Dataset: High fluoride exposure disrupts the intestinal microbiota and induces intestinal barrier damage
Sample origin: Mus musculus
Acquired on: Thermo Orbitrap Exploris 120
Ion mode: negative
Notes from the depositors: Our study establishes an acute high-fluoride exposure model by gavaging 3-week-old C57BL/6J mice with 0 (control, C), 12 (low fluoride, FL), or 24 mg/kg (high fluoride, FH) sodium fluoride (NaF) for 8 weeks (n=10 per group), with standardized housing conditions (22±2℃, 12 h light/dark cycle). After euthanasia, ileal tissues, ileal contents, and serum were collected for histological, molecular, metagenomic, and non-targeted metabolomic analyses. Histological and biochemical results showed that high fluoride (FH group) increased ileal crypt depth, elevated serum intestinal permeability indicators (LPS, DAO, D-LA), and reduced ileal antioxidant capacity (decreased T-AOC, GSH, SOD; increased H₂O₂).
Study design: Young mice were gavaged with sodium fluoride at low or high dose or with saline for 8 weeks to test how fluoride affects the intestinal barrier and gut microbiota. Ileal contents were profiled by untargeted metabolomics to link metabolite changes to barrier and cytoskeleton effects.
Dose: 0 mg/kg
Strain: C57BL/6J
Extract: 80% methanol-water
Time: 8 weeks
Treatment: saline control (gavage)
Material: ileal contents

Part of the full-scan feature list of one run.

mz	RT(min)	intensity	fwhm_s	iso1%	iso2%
548.1475	0.62	4.5e5	1	-	-
288.9740	0.62	4.4e5	2	-	-
646.0461	0.62	4.3e5	1	-	-
326.1086	0.62	4.2e5	2	-	-
227.9831	0.62	4.2e5	2	-	-
499.1166	0.62	4.2e5	1	-	-
169.0196	0.62	4.1e5	2	-	-
356.0765	0.62	4.0e5	2	-	-
128.0350	0.62	2.3e6	3	-	-
183.9626	0.62	2.0e6	4	-	-
260.0881	0.62	1.8e6	4	15	-
251.0515	0.62	1.7e6	3	-	-
318.0495	0.62	1.6e6	2	-	-
125.0105	0.62	1.5e6	3	-	-
181.0381	0.62	1.4e6	3	-	-
257.0443	0.62	1.3e6	3	-	-
328.9617	0.62	1.2e6	1	-	-
358.0917	0.62	1.1e6	4	-	-
167.0225	0.62	9.7e5	3	-	-
191.9855	0.62	9.4e5	5	-	-
340.0309	0.62	8.4e5	3	-	-
334.0948	0.62	7.4e5	2	-	-
219.9780	0.62	7.1e5	4	-	-
374.0356	0.62	6.6e5	2	-	-
265.0801	0.62	6.4e5	2	-	-
197.9396	0.62	6.2e5	4	-	-
385.1022	0.62	6.0e5	2	-	-
133.0271	0.62	5.4e5	2	-	-
501.0461	0.62	4.8e5	1	-	-
624.0647	0.62	4.6e5	1	-	-
79.9576	0.62	4.1e5	1	-	-
366.9741	0.62	4.0e5	1	-	-
263.0832	0.63	1.7e6	2	-	-
275.0531	0.63	1.5e6	3	-	-
164.0383	0.63	7.0e5	2	-	-
390.9850	0.63	6.6e5	4	-	-
575.0123	0.63	5.4e5	2	-	-
493.9617	0.63	5.0e5	3	-	-
239.0768	0.63	5.0e5	3	-	-
348.0537	0.63	4.9e5	2	-	-
176.0425	0.63	4.7e5	2	-	-
596.9941	0.63	4.7e5	2	-	-
126.0113	0.63	4.7e5	3	-	-
183.0352	0.63	4.3e5	3	-	-
340.0874	0.63	4.1e5	1	-	-
399.1181	0.63	2.1e6	3	-	-
187.0374	0.63	1.6e6	3	-	-
368.9469	0.63	1.6e6	4	-	-
527.0872	0.63	9.2e5	2	-	-
253.0563	0.63	8.0e5	2	-	-
320.0651	0.63	7.2e5	3	-	-
155.0459	0.63	6.9e5	2	-	-
377.0845	0.63	6.5e5	3	-	-
326.0720	0.63	6.1e5	2	-	-
189.0345	0.63	6.0e5	2	-	-
471.9795	0.63	5.8e5	3	-	-
174.0453	0.63	5.7e5	4	-	-
421.0999	0.63	5.2e5	3	-	-
239.9240	0.63	4.8e5	4	-	-
277.0502	0.63	4.5e5	4	-	-
189.0877	0.63	4.1e5	2	-	-
147.0427	0.63	4.0e5	3	-	-
296.0852	0.63	3.9e5	3	-	-
88.0402	0.64	3.3e6	3	-	-
200.9677	0.64	2.5e6	4	-	-
229.0116	0.64	2.3e6	3	-	-
354.9876	0.64	1.6e6	4	-	-
258.0379	0.64	1.5e6	5	-	-
452.1179	0.64	1.4e6	2	19	36
505.1050	0.64	1.3e6	2	-	-
252.0542	0.64	1.2e6	2	-	-
581.0668	0.64	9.5e5	2	-	-
328.0811	0.64	9.3e5	2	-	-
255.0765	0.64	8.0e5	2	-	-
231.0087	0.64	7.7e5	3	-	-
380.0902	0.64	6.1e5	2	-	-
120.0127	0.64	5.0e5	2	-	-
391.1084	0.64	5.0e5	1	-	-
201.0876	0.64	4.4e5	2	-	-
259.0125	0.64	4.1e5	4	-	-
630.1198	0.64	3.9e5	1	-	-
130.0619	0.64	3.7e6	2	-	-
166.0385	0.64	2.6e6	2	-	-
201.0166	0.64	2.3e6	3	-	-
324.9832	0.64	1.9e6	3	-	-
297.1076	0.64	1.4e6	1	-	-
386.1450	0.64	1.4e6	2	-	-
511.1605	0.64	1.1e6	1	-	-
221.9838	0.64	1.0e6	4	-	-
244.0221	0.64	9.8e5	4	-	-
203.0138	0.64	8.7e5	3	-	-
163.0244	0.64	7.7e5	2	-	-
234.0613	0.64	7.5e5	3	-	-
587.1214	0.64	7.2e5	1	-	-
194.0125	0.64	6.5e5	3	-	-
444.1037	0.64	6.4e5	2	-	-
449.9976	0.64	6.2e5	3	-	-
539.1373	0.64	6.0e5	4	-	-
221.9747	0.64	5.6e5	5	-	-
636.1732	0.64	5.4e5	1	-	-
422.1218	0.64	4.9e5	2	-	-
324.0931	0.64	4.3e5	3	-	-
456.0521	0.64	4.2e5	2	-	-
211.0778	0.64	4.1e5	4	-	-
308.0980	0.65	3.6e6	3	12	-
136.0070	0.65	2.0e6	4	-	-
209.0805	0.65	1.2e6	5	-	-
168.0355	0.65	8.3e5	2	-	-
344.0744	0.65	7.5e5	3	-	-
355.0659	0.65	6.1e5	2	-	-
242.1141	0.65	5.4e5	3	-	-
416.1397	0.65	5.3e5	3	-	-
299.1042	0.65	5.2e5	2	-	-
197.0120	0.65	5.1e5	4	-	-
499.0944	0.65	4.6e5	3	-	-
462.1070	0.65	4.4e5	1	-	-
475.0795	0.65	4.2e5	4	-	-
196.0723	0.65	1.5e6	2	-	-
243.9658	0.65	1.1e6	4	-	-
353.0196	0.65	9.6e5	3	-	-
158.8462	0.65	7.4e5	2	-	-
532.0142	0.65	6.7e5	3	-	-
367.1346	0.65	5.2e5	3	-	-
433.1119	0.65	4.2e5	3	-	-
193.0130	0.66	3.8e6	2	-	-
164.8357	0.66	3.3e6	3	-	-
192.9921	0.66	2.8e6	4	-	-
282.0507	0.66	1.9e6	2	-	-
356.1189	0.66	8.8e5	2	-	-
525.9593	0.66	8.2e5	3	-	-
300.0389	0.66	7.3e5	4	-	-
197.0218	0.66	6.8e5	6	-	-
131.0347	0.66	6.8e5	5	-	-
304.0891	0.66	5.4e5	2	-	-
318.0283	0.66	5.0e5	2	-	-
212.0228	0.66	5.0e5	4	-	-
171.0063	0.66	5.0e5	3	-	-
346.0806	0.66	5.0e5	3	-	-
293.0807	0.66	5.0e5	2	-	-
290.0718	0.66	4.9e5	3	-	-
272.0626	0.66	4.4e5	4	-	-
232.0458	0.66	4.1e5	4	-	-
112.9375	0.66	3.8e5	5	-	-
283.0776	0.66	3.7e6	2	-	-
369.0032	0.66	1.9e6	5	-	-
229.0825	0.66	1.2e6	2	-	-
88.9878	0.66	1.1e6	4	-	-
289.0691	0.66	1.0e6	2	-	-
132.9460	0.66	9.6e5	6	-	-
202.9682	0.66	8.9e5	4	-	-
348.9603	0.66	7.3e5	3	-	-
221.0597	0.66	6.3e5	1	-	-
345.0961	0.66	5.5e5	2	-	-
112.9548	0.66	5.3e5	4	-	-
212.0407	0.66	5.1e5	2	-	-
72.9930	0.66	4.7e5	4	-	-
316.0336	0.66	4.6e5	3	-	-
504.0443	0.66	4.4e5	2	-	-
422.9268	0.67	2.5e6	3	10	20
258.0742	0.67	2.0e6	2	-	-
129.0190	0.67	2.0e6	5	-	-
296.0728	0.67	1.4e6	2	-	-
319.9276	0.67	1.0e6	5	-	-
203.7987	0.67	9.2e5	3	-	-
362.9389	0.67	7.9e5	4	-	-
260.0715	0.67	7.9e5	2	-	-
177.0401	0.67	7.5e5	6	-	-
325.0337	0.67	6.0e5	7	-	-
230.0067	0.67	5.1e5	4	-	-
183.0062	0.67	4.9e5	3	-	-
80.9166	0.67	4.3e5	3	-	-
149.0452	0.67	2.5e6	3	-	-
207.8364	0.67	1.3e6	7	-	-
259.9240	0.67	9.4e5	3	-	-
367.0918	0.67	9.3e5	1	-	-
459.1376	0.67	8.6e5	2	-	-
253.0492	0.67	8.5e5	4	-	-
138.9704	0.67	6.0e5	4	-	-
319.9173	0.67	5.0e5	7	-	-
673.2291	0.67	4.7e5	3	-	-
273.9013	0.67	4.3e5	2	-	-
150.0226	0.67	4.1e5	1	-	-
215.1033	0.68	3.2e6	2	12	-
80.9747	0.68	2.9e6	4	-	-
257.9273	0.68	2.4e6	6	-	-
82.9718	0.68	1.4e6	4	-	-
205.8393	0.68	1.2e6	7	-	-
266.0042	0.68	8.2e5	4	-	-
372.1068	0.68	7.8e5	1	-	-
285.0932	0.68	7.3e5	2	-	-
237.9247	0.68	6.9e5	7	-	-
78.9187	0.68	5.5e5	2	-	-
297.9361	0.68	4.9e5	3	-	-
205.0350	0.68	4.5e5	4	-	-
265.9950	0.68	4.4e5	1	-	-
166.0175	0.68	2.8e6	3	-	-
400.1019	0.68	1.1e6	1	-	-
402.9403	0.68	1.1e6	3	-	-
332.0648	0.68	7.3e5	2	-	-
444.9087	0.68	4.7e5	7	-	-
134.9431	0.68	4.1e5	6	-	-
351.0559	0.68	3.4e6	2	14	-
243.0981	0.68	2.1e6	2	-	-
185.0926	0.68	1.0e6	1	-	-
297.0695	0.68	9.1e5	2	-	-
209.0663	0.68	7.6e5	2	-	-
375.0529	0.68	5.7e5	2	-	-
209.8333	0.68	5.1e5	6	-	-
317.0639	0.68	4.8e5	2	-	-
326.0642	0.68	4.4e5	2	-	-
248.0770	0.69	2.4e6	2	-	-
300.0578	0.69	2.3e6	2	-	-
187.1084	0.69	2.0e6	1	-	-
313.0340	0.69	1.9e6	1	-	-
284.0536	0.69	1.7e6	1	-	-
489.1495	0.69	1.2e6	1	-	-
231.0982	0.69	1.2e6	2	-	-
362.0208	0.69	1.1e6	2	-	-
376.1352	0.69	1.0e6	2	-	-
385.1104	0.69	9.4e5	1	-	-
234.0613	0.69	9.2e5	1	-	-
307.9971	0.69	8.6e5	2	-	-
361.0623	0.69	8.5e5	1	-	-
172.0612	0.69	8.4e5	2	-	-
351.0967	0.69	8.3e5	1	-	-
369.9916	0.69	8.3e5	1	-	-
204.0509	0.69	8.1e5	2	-	-
242.0777	0.69	8.1e5	3	-	-
192.0332	0.69	7.9e5	2	-	-
199.0375	0.69	7.8e5	3	-	-
292.0673	0.69	7.6e5	2	-	-
443.1157	0.69	7.6e5	1	-	-
329.9952	0.69	6.3e5	2	-	-
330.1300	0.69	6.2e5	1	-	-
281.0541	0.69	6.0e5	3	-	-
186.0184	0.69	5.9e5	1	-	-
147.0295	0.69	5.9e5	8	-	-
163.0608	0.69	5.7e5	1	-	-
359.0467	0.69	5.6e5	2	-	-
300.1193	0.69	5.4e5	1	-	-
281.0872	0.69	5.0e5	1	-	-
204.9945	0.69	4.8e5	1	-	-
112.9713	0.69	4.7e5	8	-	-
332.1093	0.69	4.6e5	2	-	-
311.0727	0.69	4.0e5	1	-	-
196.0282	0.69	3.9e5	3	-	-
137.0349	0.69	3.9e5	4	-	-
418.0664	0.69	3.2e6	1	12	-
292.0351	0.69	3.0e6	2	-	-
239.0435	0.69	2.7e6	2	10	36
224.9792	0.69	2.6e6	2	-	-
173.0564	0.69	2.4e6	1	-	-
306.0573	0.69	2.0e6	2	17	-
230.0162	0.69	1.8e6	2	-	-
115.0034	0.69	1.8e6	2	-	-
187.0720	0.69	1.7e6	2	-	-
314.0736	0.69	1.6e6	1	-	-
272.0883	0.69	1.6e6	2	-	-
334.0456	0.69	1.4e6	1	-	-
266.0624	0.69	1.4e6	1	-	-
224.0230	0.69	1.3e6	2	-	-
363.0783	0.69	1.3e6	1	22	-
293.0191	0.69	1.3e6	2	-	-
261.0723	0.69	1.2e6	2	-	-
206.0488	0.69	1.2e6	2	-	-
256.0933	0.69	1.2e6	1	-	-
116.0714	0.69	1.2e6	3	-	-
355.0440	0.69	1.2e6	2	-	-
314.0174	0.69	1.2e6	2	-	-
282.0837	0.69	1.1e6	2	-	-
264.9879	0.69	1.1e6	2	-	-
411.0897	0.69	1.1e6	1	-	-
276.0753	0.69	9.0e5	1	-	-
124.0148	0.69	8.5e5	1	-	-
434.1168	0.69	8.2e5	1	-	-
168.0178	0.69	7.8e5	1	-	-
390.1142	0.69	7.1e5	1	-	-
204.0873	0.69	6.8e5	2	-	-
264.9975	0.69	6.6e5	1	-	-
215.0668	0.69	6.5e5	1	-	-
315.0494	0.69	6.4e5	2	-	-
357.0300	0.69	5.8e5	1	-	-
116.0350	0.69	5.7e5	3	-	-
371.0943	0.69	5.6e5	1	-	-
226.0829	0.69	5.5e5	1	-	-
183.0154	0.69	5.2e5	1	-	-
276.9126	0.69	4.7e5	1	-	-
321.0820	0.69	4.7e5	1	-	-
209.0410	0.69	4.6e5	1	-	-
71.0137	0.69	4.6e5	2	-	-
208.0282	0.69	4.5e5	3	-	-
251.9981	0.69	4.2e5	1	-	-
239.0645	0.69	4.2e5	1	-	-
303.0492	0.70	3.2e6	2	-	-
266.0888	0.70	2.9e6	2	-	-
318.0602	0.70	2.1e6	2	16	31
218.0665	0.70	1.0e6	3	-	-
226.9762	0.70	8.5e5	2	-	-
305.0462	0.70	8.3e5	1	-	-
289.0675	0.70	5.9e5	3	-	-
78.9589	0.70	5.7e5	10	-	-
391.1029	0.70	4.9e5	2	-	-
111.0197	0.70	1.6e6	9	-	-
154.9279	0.71	4.7e5	7	-	-
119.0347	0.71	4.6e5	11	-	-
281.9061	0.71	6.1e5	5	-	-
223.9467	0.71	5.2e5	5	-	-
108.9017	0.72	6.6e5	6	-	-
174.0404	0.72	6.2e5	3	-	-
295.8831	0.72	4.9e5	8	-	-
110.8987	0.72	4.5e5	6	-	-
94.9249	0.72	3.3e6	6	-	-
253.9987	0.72	1.0e6	2	-	-
383.1212	0.72	8.7e5	1	16	-
441.0800	0.72	4.2e5	2	-	-
180.0662	0.73	2.4e6	3	-	-
238.0247	0.73	2.3e6	3	11	34
287.0547	0.73	2.1e6	4	-	-
295.9833	0.73	1.1e6	2	-	-
148.0435	0.73	1.0e6	6	-	-
289.0516	0.73	7.1e5	3	-	-
297.9802	0.73	6.7e5	3	-	-
255.9958	0.73	4.4e5	2	-	-
251.0780	0.73	3.4e6	7	13	-
284.9463	0.73	7.3e5	5	-	-
311.9572	0.73	6.0e5	2	-	-
248.0534	0.73	5.5e5	6	-	-
279.9093	0.74	1.4e6	5	-	-
119.9467	0.74	8.9e5	5	-	-
96.9219	0.74	5.5e5	6	-	-
263.0435	0.74	2.4e6	6	10	38
257.0774	0.75	9.8e5	4	-	-
146.9656	0.75	8.7e5	4	-	-
290.0625	0.75	7.1e5	4	-	-
208.9846	0.75	7.0e5	5	-	-
187.8606	0.75	8.1e5	7	-	-
306.9281	0.75	3.9e5	3	-	-
203.0201	0.75	7.1e5	8	-	-
189.8577	0.75	5.2e5	7	-	-
195.9530	0.75	3.8e5	4	-	-
128.0351	0.76	2.6e6	5	6	-
231.0229	0.76	7.3e5	5	-	-
350.9921	0.76	6.1e5	7	-	-
246.9774	0.76	1.8e6	10	-	-
280.0104	0.76	4.2e5	7	-	-
102.9566	0.77	1.1e6	10	-	-
217.0073	0.77	6.1e5	5	-	-
104.9537	0.77	3.9e5	10	-	-
330.0146	0.77	4.5e5	8	-	-
91.0035	0.78	3.2e6	2	-	-
421.0273	0.78	3.0e6	8	12	-
118.0507	0.78	2.6e6	4	6	-
160.0612	0.78	5.7e5	6	-	-
146.9827	0.79	6.2e5	3	-	-
243.9564	0.80	5.6e5	17	-	-
273.0720	0.80	5.0e5	8	-	-
157.0114	0.80	4.6e5	4	-	-
401.0499	0.80	7.3e5	10	-	-
546.0421	0.80	4.0e5	6	-	-
96.9694	0.82	2.7e6	2	-	-
400.0487	0.82	2.4e6	10	-	-
214.0329	0.82	5.9e5	9	-	-
437.0013	0.82	3.9e5	7	-	-
392.9985	0.83	8.1e5	11	-	-
172.9580	0.83	7.2e5	8	-	-
393.9898	0.83	6.0e5	13	15	-
101.0242	0.83	9.0e5	194	-	-
96.9693	0.84	2.3e6	3	-	-
112.9854	0.84	1.8e6	12	-	-
514.2835	0.84	4.7e5	1	-	-
110.9755	0.85	2.2e6	3	-	-
75.0086	0.85	1.9e6	11	-	-
197.8075	0.86	1.1e6	6	-	-
195.8105	0.86	8.3e5	5	-	-
389.9796	0.88	2.8e6	16	-	-
199.8046	0.88	5.3e5	5	-	-
235.9256	0.88	7.6e5	7	-	-
96.9693	0.89	1.8e6	4	-	-
170.9424	0.89	5.8e5	6	-	-
164.9471	0.90	5.2e5	5	-	-
361.9846	0.91	8.9e5	10	10	-
190.9280	0.91	8.1e5	7	-	-
497.0124	0.91	4.0e5	6	-	-
208.0281	0.92	9.7e5	4	9	4
351.0559	0.92	3.0e6	3	14	3
216.9090	0.92	1.1e6	5	-	-
196.8844	0.92	6.9e5	4	-	-
242.0777	0.93	2.6e6	2	9	-
288.0831	0.93	1.6e6	2	-	-
278.0541	0.93	1.1e6	2	-	-
186.8556	0.93	4.8e5	5	-	-
251.9723	0.93	4.5e5	2	-	-
373.9847	0.93	3.2e6	15	11	8
194.9271	0.93	2.2e6	3	-	-
262.0014	0.93	1.7e6	2	7	-
103.0034	0.93	1.3e6	4	-	-
150.0419	0.93	1.0e6	1	-	-
315.0496	0.93	6.4e5	1	-	-
227.9638	0.93	6.1e5	6	-	-
239.0436	0.93	5.5e5	1	-	-
